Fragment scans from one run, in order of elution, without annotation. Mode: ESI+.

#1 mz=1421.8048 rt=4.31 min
98.9952 11
196.9870 100
294.9760 79
343.1021 9
392.9663 90
441.0794 11
490.9543 46
492.9771 9
539.0716 8
588.9454 43
686.9343 40
688.9356 6
784.0104 7
784.9373 24
882.9161 20
980.9051 15
1078.8870 11
1176.8687 10

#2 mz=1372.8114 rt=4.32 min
196.9868 78
294.9775 88
296.9783 6
392.9656 100
394.9696 8
441.0827 4
490.9572 80
588.9449 35
686.9360 25
688.9384 5
784.9140 7
882.9391 5
980.8969 4

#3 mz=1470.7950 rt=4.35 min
98.9991 6
196.9878 88
198.9935 8
294.9769 86
392.9671 100
394.9730 7
490.9596 74
492.9644 5
588.9431 70
590.9424 4
686.9398 34
784.9310 19
882.9220 16
980.9012 10
1078.8910 4

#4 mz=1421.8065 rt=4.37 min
196.9855 100
294.9790 98
392.9687 65
490.9572 46
491.9711 5
539.0706 5
588.9505 35
686.9390 24
724.8812 5
784.9235 22
882.9386 12
980.9207 5

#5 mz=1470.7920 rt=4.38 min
98.9967 7
196.9867 78
294.9789 95
392.9685 100
394.9636 4
490.9569 86
492.9551 5
588.9441 58
686.9379 28
688.9518 4
784.9237 20
882.9121 16
980.9066 5
1078.9163 4

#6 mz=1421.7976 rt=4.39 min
98.9990 9
196.9866 100
218.9668 5
294.9787 58
392.9694 55
490.9593 53
539.0823 8
588.9492 37
686.9335 32
784.9324 14
882.9203 13
980.9128 6
1078.9248 5

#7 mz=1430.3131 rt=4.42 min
196.9877 100
214.0164 11
294.9779 64
392.9643 32
414.9530 18
490.9557 32
507.9875 17
588.9555 29
605.9855 15
686.9413 22
703.9867 9
708.9254 12
724.8779 10
784.9246 9
801.9612 10
882.9182 14
899.9642 10
904.8946 10

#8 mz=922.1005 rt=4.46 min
234.9450 18
332.9304 35
338.9573 11
350.9434 100
384.2137 15
384.7393 20
411.2081 13
411.2527 13
430.8001 17
430.9221 92
432.3042 13
436.7310 14
448.9377 23
527.7886 14
530.0126 14
566.0493 18
790.0817 14
817.4233 13

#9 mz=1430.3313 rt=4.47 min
98.9905 10
196.9847 100
214.0170 7
294.9745 55
392.9641 76
397.0971 8
409.9886 10
414.9519 8
490.9573 18
507.9963 7
512.9525 8
588.9548 14
686.9392 13
691.7465 7
708.9186 8
784.9190 17
801.9517 18
904.9253 8

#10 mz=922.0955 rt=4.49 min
136.9612 10
196.9804 9
218.9670 6
234.9504 10
332.9313 21
335.6746 8
338.9477 7
350.9435 46
430.9205 100
432.9184 7
448.9398 15
454.9024 7
509.2810 9
534.8785 7
596.6651 6
763.6851 6
904.2272 8
907.4798 6

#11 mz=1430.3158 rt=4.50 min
196.9884 100
294.9753 82
392.9664 47
394.9600 12
414.9542 18
490.9607 26
507.9792 14
543.8826 8
588.9406 30
605.9720 12
641.8677 9
686.9293 19
742.8813 7
784.9286 14
801.9616 8
899.9315 11
980.8928 9
1193.9272 8

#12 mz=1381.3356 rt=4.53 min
196.9875 100
218.9648 7
294.9753 34
312.0021 6
392.9682 47
409.9974 11
490.9630 12
507.9804 10
512.9415 7
588.9453 16
605.9883 16
686.9467 7
708.9390 9
784.9368 13
792.8004 6
801.9689 5
806.9158 6
980.9303 9

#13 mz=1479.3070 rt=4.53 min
98.9989 13
196.9862 100
218.9719 8
294.9749 89
392.9690 33
490.9543 22
507.9961 6
509.0085 7
588.9418 17
605.9731 12
610.9335 7
686.9601 15
703.9570 8
708.9075 8
784.9285 10
806.9013 9
899.9452 10
997.9416 15

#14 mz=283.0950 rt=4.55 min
111.1005 17
113.0332 8
139.1028 31
167.1040 6
168.0935 6
185.0623 10
185.1143 100
185.1501 5
186.1211 16
187.1268 6
203.1660 8
267.9144 6

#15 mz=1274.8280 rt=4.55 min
98.9957 5
196.9889 87
294.9763 100
392.9690 88
394.9734 4
490.9626 63
588.9437 25
590.9567 6
686.9269 10
784.9373 7

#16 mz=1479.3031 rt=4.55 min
98.9962 9
196.9861 100
294.9800 78
392.9626 41
409.9951 9
414.9456 11
490.9524 33
507.9768 10
588.9456 35
686.9360 12
688.9216 9
703.9581 12
784.9166 13
801.9552 17
806.9210 9
882.9236 10
899.9536 16
997.9344 10

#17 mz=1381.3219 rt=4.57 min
196.9873 100
214.0175 22
294.9756 55
392.9701 36
394.9552 8
403.2619 8
414.9497 12
436.2004 9
490.9580 27
498.9510 10
507.9936 14
605.9761 8
610.9203 11
703.9492 21
708.9109 8
784.9203 17
997.9327 11
1095.9236 10

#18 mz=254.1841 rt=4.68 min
110.1092 7
125.0738 8
125.0874 11
126.0917 9
134.0798 6
148.0908 7
156.1099 7
163.0994 7
166.1507 13
167.1380 40
167.1725 9
168.1531 8
176.9868 7
194.1522 33
195.1380 100
196.1400 14
220.1375 11
237.1640 13

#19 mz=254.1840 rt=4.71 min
97.0910 10
98.0736 10
122.1114 5
125.0841 9
126.0911 6
154.0668 6
158.9861 6
166.1564 6
167.1393 60
168.1391 9
176.9810 10
177.1222 6
194.1530 32
195.1384 100
196.1415 11
212.1652 4
220.1350 4

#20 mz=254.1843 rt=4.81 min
98.0739 9
125.0884 18
166.1533 9
167.1404 44
168.1434 12
194.1532 33
195.1383 100

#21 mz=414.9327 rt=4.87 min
120.9817 100
149.0825 5
155.0995 6
171.0999 8
218.9702 16
226.1498 4
244.1637 16
254.9845 5
256.9824 6
311.2109 7
318.9366 8
336.9594 11
339.2090 7

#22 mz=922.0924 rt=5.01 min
218.9696 21
240.9608 14
332.9370 29
335.0557 12
338.9373 15
350.9433 56
373.7310 16
416.9337 20
430.9260 100
454.0161 15
480.2870 22
518.7524 14
525.3215 16
528.9294 13
630.1573 12
635.3939 13
672.8817 18
790.0795 12

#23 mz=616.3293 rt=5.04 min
223.0954 100
225.0423 78
228.1536 37
298.7158 40
313.1460 37
336.9452 64
370.2210 80
377.2433 49
416.0331 44
416.9169 45
456.0436 44
461.0261 55
540.0741 70
562.3212 83
580.3163 66
581.3421 42
590.3314 43
611.1067 48

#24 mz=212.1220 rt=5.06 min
105.0454 6
125.0883 100
126.0874 8
153.0856 17
154.0983 12
156.9519 6
188.9747 5
192.9849 6
195.1032 20
196.1080 7
197.1094 5
202.9907 5

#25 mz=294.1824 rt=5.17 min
97.0422 5
98.1068 6
98.9965 20
110.1093 5
123.0938 5
128.1228 12
143.0760 8
144.1214 14
161.0881 7
168.1259 5
170.1389 12
210.1376 16
212.1569 32
230.1668 100
231.1721 14
258.1685 31
276.1826 13
277.1826 7

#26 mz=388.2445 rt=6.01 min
141.1197 9
155.1034 10
179.1405 48
180.1469 10
181.1580 30
207.1427 15
209.1550 87
210.1559 7
211.1745 19
223.1734 9
228.2022 12
238.1879 100
239.1883 32
304.2043 50
305.2061 7
306.2184 25
336.2370 10
354.2686 8

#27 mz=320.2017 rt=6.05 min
118.0802 6
127.1056 6
143.1069 12
155.1011 24
159.1343 6
183.0223 7
188.1364 7
216.1324 14
232.1811 7
233.1587 64
260.1760 10
261.1574 100
262.1609 30
263.1636 9
269.1979 8
272.1693 6
284.1817 8
303.1801 18

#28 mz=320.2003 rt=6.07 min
98.0720 5
107.0610 8
134.0769 6
136.0962 8
155.1023 6
188.1276 5
216.1303 15
233.1581 23
261.1564 100
262.1654 13
303.1863 7

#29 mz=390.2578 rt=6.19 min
125.0827 16
136.0775 27
179.1417 54
181.1563 39
183.1662 14
207.1385 36
209.1534 100
211.1684 40
226.1851 11
228.2029 10
238.1858 85
239.1900 10
304.2049 38
305.2066 22
306.2216 98
334.2264 11
336.2419 15
388.2602 14

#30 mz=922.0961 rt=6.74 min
132.1177 74
155.0999 100
156.1026 63
184.0643 62
237.0922 48
287.2164 81
294.2124 51
324.9723 49
454.1205 74
472.0632 50
571.1638 52
580.0628 65
683.8731 62
695.1387 52
700.7182 63
805.0611 56
912.3152 53
916.8373 53

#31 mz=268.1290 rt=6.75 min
96.9774 5
110.0896 6
119.0498 13
120.0511 6
136.0792 100
137.0845 6
141.1328 10
196.0425 6

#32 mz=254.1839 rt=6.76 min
98.0693 9
116.0196 5
125.0510 4
125.0889 13
126.0887 5
141.0885 5
154.0717 4
154.0938 5
155.0997 27
167.1383 25
191.1062 5
194.1558 5
195.1356 100
196.1445 9
220.9668 6
224.9980 5

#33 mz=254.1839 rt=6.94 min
98.0716 7
125.0858 16
136.0796 7
167.1388 25
168.1436 5
195.1381 100
196.1411 11

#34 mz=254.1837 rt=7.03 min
98.0716 10
125.0862 14
136.0798 32
137.0729 5
167.1387 21
195.1374 100
196.1405 20

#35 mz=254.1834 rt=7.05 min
125.0870 17
136.0787 44
137.0813 8
167.1411 35
195.1384 100
196.1432 13

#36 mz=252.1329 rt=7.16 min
125.0856 7
136.0779 100
137.0822 9
167.1388 17
194.1531 6
195.1391 82

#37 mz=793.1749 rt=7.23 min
136.0781 43
137.0572 7
248.1513 7
286.9932 6
293.1912 6
300.1557 6
303.1744 8
325.1783 6
336.1988 10
348.1188 100
349.1259 11
354.2291 7
478.1494 8
509.0290 6
521.3347 6
596.3287 8
632.9275 6
716.1882 6

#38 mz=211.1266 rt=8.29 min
98.0755 21
114.0697 85
115.0748 10
125.0849 100
139.1399 8
142.0849 8
147.1125 9
147.9894 5
150.1128 6
153.0856 8
157.0964 5
165.1198 7
167.1397 9
168.1582 6
181.1149 4
195.1030 19
202.9940 5
209.1510 5

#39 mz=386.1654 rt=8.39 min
110.0845 4
120.0970 8
144.0963 4
155.1004 5
173.1543 4
178.0934 63
179.1016 8
183.1727 8
190.0963 48
191.0998 7
200.1312 5
208.1092 70
209.1140 6
217.1616 14
236.1077 22
245.1593 26
254.1215 100
255.1262 9

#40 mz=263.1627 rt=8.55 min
103.0681 11
116.0848 19
120.0955 100
121.0989 10
166.1076 4

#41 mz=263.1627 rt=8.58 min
103.0659 8
116.0847 24
120.0954 100
121.0990 10

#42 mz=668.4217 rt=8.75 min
112.0635 8
158.1154 5
183.1718 8
184.1307 9
195.0988 5
201.1467 8
212.1301 49
229.1832 100
230.1868 16
244.1574 5
266.1481 9
309.1817 5
326.2179 5
337.2288 15
377.2680 5
427.3103 4
440.3056 36
441.3126 13

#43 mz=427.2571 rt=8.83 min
112.0900 11
140.0857 12
162.1100 5
166.1051 7
167.1054 7
169.0817 4
169.1531 8
185.1131 10
215.1658 100
216.1711 8
226.1083 4
232.1478 7
264.1642 4
292.1554 4
305.1857 8
425.2502 6

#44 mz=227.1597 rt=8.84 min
111.1052 11
114.0676 52
114.1060 38
124.1272 38
125.0866 100
126.1422 16
136.1279 22
153.1212 30
153.1553 46
154.1377 7
154.1647 9
170.0887 25
181.1202 85
181.1579 23
182.1457 7
183.1721 9
199.1709 25
209.1566 11

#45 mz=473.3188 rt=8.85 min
120.0951 10
181.1203 6
183.1733 4
217.1617 35
218.1662 6
229.1304 4
229.1833 100
230.1891 16
245.1604 8
327.1633 9

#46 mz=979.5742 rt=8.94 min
136.0812 26
218.1444 19
226.1486 29
229.1844 32
244.1632 51
286.1755 37
314.1535 19
314.2081 62
315.2114 28
316.2166 19
348.1195 100
349.1139 24
384.1629 28
434.2577 16
524.3837 17
644.4269 21
645.4362 24
917.5895 16

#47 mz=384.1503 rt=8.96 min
136.0772 8
162.0979 15
188.0799 9
192.0769 15
206.0930 5
234.0912 12
252.1039 100
253.1081 10

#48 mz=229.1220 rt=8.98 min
125.0866 25
126.0842 4
153.1230 8
172.1884 10
181.1191 100
182.1222 14

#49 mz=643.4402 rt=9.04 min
120.0966 17
136.0789 34
155.1059 14
162.0737 14
169.1562 15
183.1727 100
184.1793 16
185.1871 16
189.1140 30
211.1699 50
217.1559 16
229.1832 27
279.1327 15
284.1776 19
342.2813 58
348.1129 44
399.2485 18
643.4426 21

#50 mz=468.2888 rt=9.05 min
112.0698 8
130.0677 20
136.0799 19
147.0945 47
148.1010 8
155.1017 15
171.0989 9
183.1331 11
186.1439 8
187.1309 20
198.0871 8
209.1135 9
211.1685 10
227.1330 33
229.1803 9
244.1593 100
266.1457 13
356.1433 8

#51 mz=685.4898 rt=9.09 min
136.0789 17
183.1725 75
211.1709 100
212.1741 16
217.1628 38
231.2003 24
245.1585 68
246.1595 10
324.2674 45
325.2732 9
342.2229 31
348.1134 29
441.3636 55
442.3683 12
455.3243 23
456.3244 9
540.4229 10
568.4243 13

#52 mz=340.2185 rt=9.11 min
136.0748 7
181.1200 100
182.1257 15
209.1182 32
210.1261 4
229.1811 20

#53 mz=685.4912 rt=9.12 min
132.1177 7
136.0786 40
183.1351 6
183.1733 52
209.1223 7
211.1710 34
217.1612 15
231.1978 10
245.1595 33
246.1634 10
324.2720 8
325.2804 7
342.2274 11
348.1142 100
349.1171 13
358.2625 6
441.3620 28
455.3269 9

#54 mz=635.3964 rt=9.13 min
112.0634 7
136.0813 12
148.0776 11
183.1726 9
195.1353 17
199.1335 9
211.1685 9
213.1163 6
217.1447 32
297.1822 5
314.2106 100
315.2137 21
336.1260 6
348.1110 18
362.2178 6
391.2877 8
419.2884 9
633.3536 6

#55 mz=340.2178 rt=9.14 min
132.1234 4
135.0443 4
136.0800 6
166.0826 4
181.1193 100
182.1209 16
209.1167 28
209.1494 5
210.1196 10
211.1663 9
229.1815 11
247.1809 5

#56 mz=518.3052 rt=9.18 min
112.0885 7
130.1013 10
136.0807 7
192.1370 5
232.1460 6
245.1577 11
251.1671 6
263.1698 11
277.1540 5
306.1433 40
307.1493 8
360.2439 6
373.2339 20
374.2401 5
400.2581 5
401.2338 6
419.2424 100
420.2466 29

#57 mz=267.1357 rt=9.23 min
96.9955 8
100.0507 10
121.0880 11
135.0623 8
167.0473 11
174.0776 9
175.1417 11
176.0448 8
178.1092 8
182.0712 100
183.0751 9
184.0652 11
190.0543 8
198.1143 8
201.0973 10
210.1173 11
224.1236 9
225.0237 8

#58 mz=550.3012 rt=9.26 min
136.0920 100
137.0957 18
177.1242 22
178.0945 15
188.0928 18
197.1530 18
205.1186 26
211.1694 16
223.1354 36
225.1509 23
229.1846 29
230.1410 22
244.1178 15
251.1363 19
294.1765 16
348.1111 15
429.2646 28
550.2983 23

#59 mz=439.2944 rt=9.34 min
116.0856 23
125.1134 8
152.0711 11
179.1051 8
181.0729 9
183.1347 31
184.1322 11
191.1040 8
196.1172 13
197.1560 20
205.1501 8
225.1167 12
226.1442 8
229.1817 100
233.1438 8
244.1324 10
245.1555 12
311.1581 15

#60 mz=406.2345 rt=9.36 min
120.0949 8
123.0726 5
128.1221 6
132.1170 7
136.0918 100
137.0938 6
161.0393 7
165.0811 6
166.1123 5
202.1123 26
217.1575 5
223.1376 5
232.1437 5
245.1568 15
247.1381 34
248.1393 10
268.1246 5
362.2185 5

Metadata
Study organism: Colostethus panamansis
Instrument: maXis
This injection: extract: ethyl acetate; setting: ventral skin; medium: R2A broth
Dataset: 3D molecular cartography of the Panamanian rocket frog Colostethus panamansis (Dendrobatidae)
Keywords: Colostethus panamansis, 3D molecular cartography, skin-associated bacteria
